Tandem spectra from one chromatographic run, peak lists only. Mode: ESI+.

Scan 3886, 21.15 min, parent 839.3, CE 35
strong (>30%): 308.9 369.1 471.0
medium (5-30%): 350.9 625.3 693.9 698.8 706.1 707.3 708.0 714.5 765.1 805.5 806.9 820.5
weak (<5%): 423.3 438.1 439.3 441.2 561.2 583.2 617.4 627.1 676.9 687.0 709.6 745.9 821.5

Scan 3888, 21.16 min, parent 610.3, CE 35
strong (>30%): 397.3 398.3 448.2 449.2
medium (5-30%): 195.1 236.1 365.3 366.3 368.2 436.2 577.3 578.3
weak (<5%): 174.1 224.2 369.1 434.2 435.6 437.3 591.5 592.2

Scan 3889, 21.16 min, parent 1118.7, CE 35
strong (>30%): 840.5 894.4
medium (5-30%): 536.7 634.4 636.6 892.1 893.2 976.4 1067.4

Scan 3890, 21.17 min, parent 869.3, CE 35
strong (>30%): 339.2 369.0 501.0
medium (5-30%): 321.0 351.2 385.1 545.1 706.9 794.5 823.3
weak (<5%): 261.2 369.6 442.2 565.4 574.3 789.0 805.4 824.5 850.2

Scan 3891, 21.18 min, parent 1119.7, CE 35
strong (>30%): 713.5 716.1 955.5 1001.1 1037.3 1083.4
medium (5-30%): 841.8 895.2 916.8 1092.6

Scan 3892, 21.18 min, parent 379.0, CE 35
strong (>30%): 310.0 311.0

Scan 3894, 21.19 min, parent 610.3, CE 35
strong (>30%): 397.2 398.2 448.2 449.3
medium (5-30%): 195.1 236.1 365.2 366.3 368.1 436.2 437.2 577.3 578.4
weak (<5%): 174.2 196.2 224.3 369.2 380.4 434.1 591.3 592.3

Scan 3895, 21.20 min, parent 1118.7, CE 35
strong (>30%): 659.0 892.7 894.3 1087.9
medium (5-30%): 371.1 634.3 668.6 776.2 919.2 956.1 1031.6

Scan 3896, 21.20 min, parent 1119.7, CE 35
strong (>30%): 489.3 948.4 956.9 970.1 1080.6
medium (5-30%): 391.0 475.5

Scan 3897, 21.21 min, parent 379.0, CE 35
strong (>30%): 310.0 311.0

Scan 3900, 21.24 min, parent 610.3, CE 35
strong (>30%): 397.2 448.2
medium (5-30%): 195.2 236.2 365.2 368.2 398.3 436.2 449.2 577.3 578.3
weak (<5%): 174.3 192.2 224.1 366.3 369.3 434.2 437.1 560.2 591.3 592.2

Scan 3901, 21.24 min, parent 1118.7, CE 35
strong (>30%): 419.2 663.0 758.2 892.3
medium (5-30%): 542.5 559.0 759.2 761.2 1100.4

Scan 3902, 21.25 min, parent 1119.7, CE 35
strong (>30%): 1097.9
medium (5-30%): 458.4 605.4 779.5 808.6 949.9 973.5 987.6
weak (<5%): 763.4 764.3 877.6 931.3

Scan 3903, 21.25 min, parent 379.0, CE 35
strong (>30%): 310.0 311.0

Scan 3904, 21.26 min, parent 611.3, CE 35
strong (>30%): 397.3 398.3 448.2 449.2
medium (5-30%): 195.1 196.1 236.2 365.2 366.2 367.2 368.3 369.2 399.3 436.2 437.1 450.3 578.3 579.4 593.2
weak (<5%): 174.2 224.2 237.1 414.3 435.3 438.2 577.6 592.2 594.1

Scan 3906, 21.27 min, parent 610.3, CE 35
strong (>30%): 397.3 448.2
medium (5-30%): 195.1 236.2 365.3 368.2 398.4 436.2 449.3 577.2 578.2
weak (<5%): 174.1 224.2 336.3 348.3 366.2 369.3 380.3 437.3 592.2

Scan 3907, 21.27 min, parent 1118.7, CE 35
strong (>30%): 741.6 762.1
medium (5-30%): 334.2 537.5 761.3 908.6

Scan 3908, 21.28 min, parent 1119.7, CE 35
strong (>30%): 421.7 593.1 807.8 810.3 888.5 1091.1 1091.9
medium (5-30%): 895.3

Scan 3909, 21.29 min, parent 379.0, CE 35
strong (>30%): 309.9 310.9

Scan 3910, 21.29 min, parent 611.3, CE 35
strong (>30%): 397.3 398.3 448.2 449.2
medium (5-30%): 195.2 196.2 236.2 365.3 366.3 368.3 369.2 399.3 436.3 437.2 450.3 578.3 579.3
weak (<5%): 174.2 237.2 337.3 367.2 435.3 438.2 577.6 592.3 593.3

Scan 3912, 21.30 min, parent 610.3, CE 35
strong (>30%): 397.3 448.2
medium (5-30%): 195.1 236.2 365.2 368.2 398.3 436.1 449.2 577.3 578.4
weak (<5%): 174.2 224.2 348.2 366.3 369.3 380.2 434.2 437.2 592.3

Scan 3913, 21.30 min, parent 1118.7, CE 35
strong (>30%): 393.2 540.1 599.2 649.1 760.3 761.4 762.5 894.3 1101.5
medium (5-30%): 370.3 665.0 696.5 769.4 794.4

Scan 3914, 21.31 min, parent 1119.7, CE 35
strong (>30%): 512.1 826.7 946.4 1036.7 1069.3 1091.6 1104.5
medium (5-30%): 626.4 794.6 895.1

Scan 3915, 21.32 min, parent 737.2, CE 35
strong (>30%): 369.1
medium (5-30%): 207.1 351.1
weak (<5%): 574.7 595.4 680.3

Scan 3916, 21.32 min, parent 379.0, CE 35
strong (>30%): 311.0
medium (5-30%): 310.0

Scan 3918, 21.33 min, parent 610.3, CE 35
strong (>30%): 397.2 448.2
medium (5-30%): 195.1 236.1 365.2 368.2 398.2 436.2 449.2 577.3 578.2
weak (<5%): 174.2 224.3 336.2 348.3 366.3 369.2 434.2 437.2 591.2 592.2

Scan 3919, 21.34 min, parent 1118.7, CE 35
strong (>30%): 762.3 845.4 1090.1
medium (5-30%): 354.2 568.3 747.3 760.5 768.5 894.4 953.7 1101.3
weak (<5%): 965.4

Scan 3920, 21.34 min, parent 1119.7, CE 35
strong (>30%): 452.0 611.4 777.0 829.4 895.5 939.7 963.1 1073.2 1083.3 1096.5

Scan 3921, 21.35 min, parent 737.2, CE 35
strong (>30%): 369.1
medium (5-30%): 207.0 351.1
weak (<5%): 219.1 595.5 680.2

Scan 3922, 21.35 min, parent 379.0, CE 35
strong (>30%): 311.0
medium (5-30%): 310.0

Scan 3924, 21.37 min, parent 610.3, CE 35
strong (>30%): 397.2 398.3 448.3 449.2
medium (5-30%): 195.1 236.2 365.2 366.2 368.2 436.2 577.3 578.3
weak (<5%): 174.2 224.2 369.2 380.3 413.4 434.1 437.3 591.3 592.1

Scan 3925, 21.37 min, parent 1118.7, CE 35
strong (>30%): 762.5 780.5 781.4 821.6 956.8 1056.1 1086.8
medium (5-30%): 761.0 1089.0 1103.6

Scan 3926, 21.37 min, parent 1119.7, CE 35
strong (>30%): 669.8 715.4 939.0 990.3 1076.0 1101.3
medium (5-30%): 762.5 789.2 893.2

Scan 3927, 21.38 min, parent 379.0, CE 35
strong (>30%): 310.2 311.0

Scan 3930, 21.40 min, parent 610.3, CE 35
strong (>30%): 397.3 448.2 449.2
medium (5-30%): 195.1 236.2 365.2 368.2 398.3 436.1 577.3 578.3
weak (<5%): 174.2 224.3 336.3 348.2 366.2 369.4 413.4 434.3 437.2 591.3 592.3

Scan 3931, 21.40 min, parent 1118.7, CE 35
strong (>30%): 562.4 914.4 956.7 1060.5
medium (5-30%): 1101.2

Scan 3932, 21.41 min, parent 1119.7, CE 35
strong (>30%): 606.8 909.3 986.2 1026.1 1101.5
medium (5-30%): 609.5 677.0

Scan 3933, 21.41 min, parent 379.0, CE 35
strong (>30%): 311.0
medium (5-30%): 310.0

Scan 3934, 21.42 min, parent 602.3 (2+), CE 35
strong (>30%): 406.2 454.7 579.9 585.4 593.6 648.2 798.2 799.3 912.3
medium (5-30%): 276.1 292.1 296.0 357.3 388.3 486.3 489.2 503.3 511.7 512.4 571.1 572.0 649.3 729.4 747.2 908.3 909.3 913.4 1005.4

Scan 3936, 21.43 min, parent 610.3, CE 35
strong (>30%): 397.3 448.2
medium (5-30%): 195.2 236.2 365.3 366.2 368.1 398.3 436.1 449.2 577.3 578.3
weak (<5%): 174.2 192.2 224.1 369.3 434.1 437.2 592.3

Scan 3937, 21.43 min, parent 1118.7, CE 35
strong (>30%): 1041.8 1078.1
medium (5-30%): 597.5 610.3 620.5 688.2 690.3 843.5 877.2 893.9 954.9 956.5 970.0 984.4 1086.7

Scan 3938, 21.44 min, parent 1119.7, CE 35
strong (>30%): 835.1 944.9 962.9 968.1
medium (5-30%): 488.5 690.5 1037.3

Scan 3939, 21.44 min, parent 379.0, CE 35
strong (>30%): 310.0 311.0

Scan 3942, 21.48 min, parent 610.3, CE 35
strong (>30%): 397.2 398.2 448.2 449.3
medium (5-30%): 195.2 236.2 365.2 366.3 368.3 436.2 577.3 578.3
weak (<5%): 174.2 196.2 224.2 336.3 369.3 404.3 413.3 434.2 435.5 437.3 591.5 592.4

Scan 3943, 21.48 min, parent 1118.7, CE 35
strong (>30%): 1003.6 1098.9 1100.9
medium (5-30%): 1060.4

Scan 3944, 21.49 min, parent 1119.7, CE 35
strong (>30%): 649.5 747.5 842.2 1100.9
medium (5-30%): 785.4 900.2 1073.0

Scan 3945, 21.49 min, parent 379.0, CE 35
strong (>30%): 310.9
medium (5-30%): 309.9

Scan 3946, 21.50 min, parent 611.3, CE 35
strong (>30%): 397.3 398.3 448.2 449.2 450.2
medium (5-30%): 195.2 196.1 236.2 366.2 367.3 368.2 369.3 399.2 436.2 437.2 578.3 579.3
weak (<5%): 174.2 224.2 237.2 337.3 349.3 365.2 414.3 435.2 438.3 592.3 593.3

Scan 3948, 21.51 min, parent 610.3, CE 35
strong (>30%): 397.2 448.2
medium (5-30%): 195.1 236.2 365.2 368.2 398.3 436.1 449.2 577.3 578.3
weak (<5%): 196.2 336.3 366.3 369.3 413.3 434.2 437.3 591.3 592.3

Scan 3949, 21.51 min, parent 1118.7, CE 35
strong (>30%): 585.4 863.4 937.9 955.1 1020.3 1056.4 1091.6 1100.3
medium (5-30%): 892.2 1074.6

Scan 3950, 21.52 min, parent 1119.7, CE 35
strong (>30%): 930.4 1047.0 1092.8
medium (5-30%): 1087.3
